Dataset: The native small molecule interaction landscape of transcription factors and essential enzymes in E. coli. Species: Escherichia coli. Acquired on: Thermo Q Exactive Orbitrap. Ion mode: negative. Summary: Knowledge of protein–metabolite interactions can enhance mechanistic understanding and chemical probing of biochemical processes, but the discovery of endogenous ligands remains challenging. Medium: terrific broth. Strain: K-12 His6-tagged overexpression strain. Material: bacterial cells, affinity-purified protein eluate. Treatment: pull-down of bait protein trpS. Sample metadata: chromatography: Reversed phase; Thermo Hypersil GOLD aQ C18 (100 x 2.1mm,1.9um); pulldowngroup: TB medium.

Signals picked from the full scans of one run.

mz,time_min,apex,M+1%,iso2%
235.118,3.49,2.0e4,-,-
222.040,3.49,1.7e4,-,-
196.061,3.49,1.7e4,-,-
210.040,3.49,1.5e4,-,-
152.107,3.52,3.1e4,-,-
247.082,3.52,1.8e4,-,-
350.870,3.52,1.5e4,-,-
157.013,3.52,1.5e4,-,-
212.092,3.52,1.5e4,-,-
247.118,3.52,1.4e4,-,-
211.060,3.52,1.4e4,-,-
303.108,3.52,1.3e4,-,-
197.044,3.52,1.2e4,-,-
149.023,3.54,3.1e4,-,-
150.956,3.54,2.2e4,-,-
197.902,3.56,1.6e4,-,-
199.006,3.56,1.5e4,-,-
201.040,3.56,1.3e4,-,-
215.009,3.58,1.2e4,-,-
118.903,3.60,4.9e4,-,-
116.906,3.60,4.7e4,-,-
305.124,3.60,2.2e4,-,-
120.900,3.60,1.7e4,-,-
125.899,3.62,6.4e4,-,-
256.082,3.62,3.1e4,-,-
319.139,3.62,2.1e4,-,-
160.896,3.62,1.8e4,-,-
247.170,3.62,1.1e4,-,-
291.145,3.64,6.4e4,-,-
125.034,3.64,2.1e4,-,-
189.127,3.64,1.7e4,-,-
231.123,3.64,1.4e4,-,-
456.803,3.64,1.3e4,-,-
182.045,3.67,3.3e4,-,-
270.135,3.67,1.6e4,-,-
355.340,3.67,1.5e4,-,-
167.107,3.69,1.6e4,-,-
250.144,3.69,1.5e4,-,-
293.124,3.71,3.2e4,-,-
131.016,3.71,2.4e4,-,-
281.160,3.71,1.7e4,-,-
162.981,3.71,1.5e4,-,-
223.097,3.71,1.5e4,-,-
117.044,3.71,1.4e4,-,-
201.149,3.71,1.3e4,-,-
219.050,3.71,1.2e4,-,-
328.049,3.73,2.4e4,-,-
277.165,3.73,1.7e4,-,-
181.013,3.73,1.5e4,-,-
211.170,3.73,1.4e4,-,-
271.228,3.73,1.2e4,-,-
167.034,3.75,6.1e4,-,-
317.124,3.75,1.9e4,-,-
285.098,3.75,1.5e4,-,-
134.024,3.75,1.4e4,-,-
402.883,3.75,1.2e4,-,-
239.067,3.77,1.8e4,-,-
207.102,3.77,1.4e4,-,-
226.994,3.79,3.2e4,-,-
270.215,3.79,1.6e4,-,-
116.024,3.79,1.3e4,-,-
307.139,3.81,2.2e4,-,-
166.043,3.81,1.7e4,-,-
245.139,3.81,1.6e4,-,-
137.096,3.81,1.3e4,-,-
221.118,3.81,1.2e4,-,-
263.113,3.81,1.1e4,-,-
171.011,3.84,2.1e4,-,-
134.046,3.84,1.5e4,-,-
204.087,3.84,1.4e4,-,-
210.040,3.84,1.3e4,-,-
334.150,3.86,4.0e4,-,-
209.154,3.86,1.2e4,-,-
275.150,3.88,2.0e4,-,-
170.035,3.88,2.0e4,-,-
325.293,3.90,2.4e4,-,-
116.938,3.90,2.1e4,-,-
151.042,3.94,2.1e4,-,-
325.165,3.99,3.8e4,-,-
221.056,3.99,2.4e4,-,-
269.077,3.99,2.2e4,-,-
132.065,3.99,1.3e4,-,-
125.899,4.01,1.1e5,-,-
173.956,4.01,1.0e5,-,-
174.954,4.01,7.4e4,-,-
202.108,4.01,5.0e4,-,-
351.166,4.01,4.5e4,-,-
210.113,4.01,4.3e4,-,-
194.939,4.01,4.2e4,-,-
212.092,4.01,2.0e4,-,-
299.113,4.01,2.0e4,-,-
287.150,4.01,2.0e4,-,-
331.139,4.01,2.0e4,-,-
158.992,4.01,1.9e4,-,-
286.002,4.01,1.9e4,-,-
197.902,4.01,1.8e4,-,-
152.107,4.01,1.7e4,-,-
176.894,4.01,1.6e4,-,-
195.050,4.01,1.6e4,-,-
116.961,4.01,1.5e4,-,-
169.069,4.01,1.5e4,-,-
204.087,4.01,1.4e4,-,-
285.098,4.01,1.3e4,-,-
216.830,4.03,1.9e4,-,-
250.072,4.03,1.8e4,-,-
152.985,4.03,1.6e4,-,-
226.071,4.05,1.7e4,-,-
112.039,4.07,4.6e4,-,-
275.104,4.07,2.7e4,-,-
166.123,4.09,4.4e4,-,-
349.186,4.09,3.6e4,-,-
190.980,4.09,2.1e4,-,-
196.061,4.09,1.9e4,-,-
168.102,4.09,1.8e4,-,-
261.098,4.09,1.6e4,-,-
214.942,4.09,1.5e4,-,-
157.013,4.09,1.4e4,-,-
214.144,4.11,3.5e4,-,-
187.115,4.11,1.7e4,-,-
245.139,4.11,1.6e4,-,-
309.170,4.13,6.5e4,-,-
233.924,4.13,2.0e4,-,-
109.028,4.13,1.8e4,-,-
365.181,4.13,1.7e4,-,-
209.118,4.16,1.5e4,-,-
215.164,4.16,1.4e4,-,-
188.100,4.20,1.7e4,-,-
207.102,4.20,1.5e4,-,-
134.046,4.20,1.4e4,-,-
271.228,4.20,1.4e4,-,-
405.212,4.22,2.7e4,-,-
226.006,4.22,2.5e4,-,-
390.831,4.22,2.1e4,-,-
205.035,4.22,1.4e4,-,-
393.213,4.24,6.5e4,-,-
311.186,4.24,5.5e4,-,-
409.207,4.24,1.9e4,-,-
261.098,4.26,1.7e4,-,-
193.050,4.26,1.6e4,-,-
180.102,4.26,1.6e4,-,-
202.952,4.26,1.6e4,-,-
157.013,4.26,1.3e4,-,-
116.042,4.26,1.3e4,-,-
242.139,4.26,1.2e4,-,-
152.985,4.28,1.5e4,-,-
293.175,4.28,1.2e4,-,-
327.145,4.31,1.5e4,-,-
181.013,4.31,1.5e4,-,-
194.045,4.33,8.8e4,-,-
227.004,4.33,2.0e4,-,-
181.050,4.35,1.8e4,-,-
343.139,4.35,1.6e4,-,-
194.988,4.37,2.2e4,-,-
270.215,4.37,1.3e4,-,-
204.087,4.39,1.5e4,-,-
137.096,4.41,1.9e4,-,-
1381.969,4.41,1.6e4,-,-
250.144,4.43,1.4e4,-,-
215.164,4.43,1.4e4,-,-
198.113,4.45,1.1e5,-,-
125.899,4.45,8.5e4,-,-
154.122,4.45,2.7e4,-,-
116.894,4.45,1.4e4,-,-
350.838,4.48,1.5e4,-,-
311.150,4.48,1.3e4,-,-
255.160,4.48,1.3e4,-,-
235.072,4.50,4.2e4,-,-
210.983,4.50,2.1e4,-,-
211.170,4.50,1.6e4,-,-
130.991,4.50,1.5e4,-,-
174.961,4.50,1.4e4,-,-
146.986,4.52,7.1e4,-,-
130.094,4.52,1.6e4,-,-
116.961,4.52,1.4e4,-,-
247.170,4.52,1.4e4,-,-
389.181,4.52,1.3e4,-,-
157.013,4.56,1.4e4,-,-
121.031,4.58,3.5e4,-,-
451.254,4.60,2.9e4,-,-
463.254,4.60,1.4e4,-,-
125.899,4.63,9.8e4,-,-
226.071,4.63,6.5e4,-,-
279.087,4.63,2.8e4,-,-
315.181,4.63,2.3e4,-,-
171.847,4.63,1.9e4,-,-
197.902,4.63,1.6e4,-,-
341.160,4.63,1.5e4,-,-
233.066,4.63,1.5e4,-,-
242.103,4.63,1.3e4,-,-
228.160,4.65,1.2e5,-,-
257.175,4.65,2.0e4,-,-
207.138,4.67,7.0e4,-,-
271.155,4.67,1.7e4,-,-
191.070,4.67,1.4e4,-,-
267.123,4.69,4.6e4,-,-
341.288,4.69,1.6e4,-,-
343.139,4.69,1.6e4,-,-
269.077,4.69,1.5e4,-,-
117.045,4.69,1.5e4,-,-
144.054,4.69,1.3e4,-,-
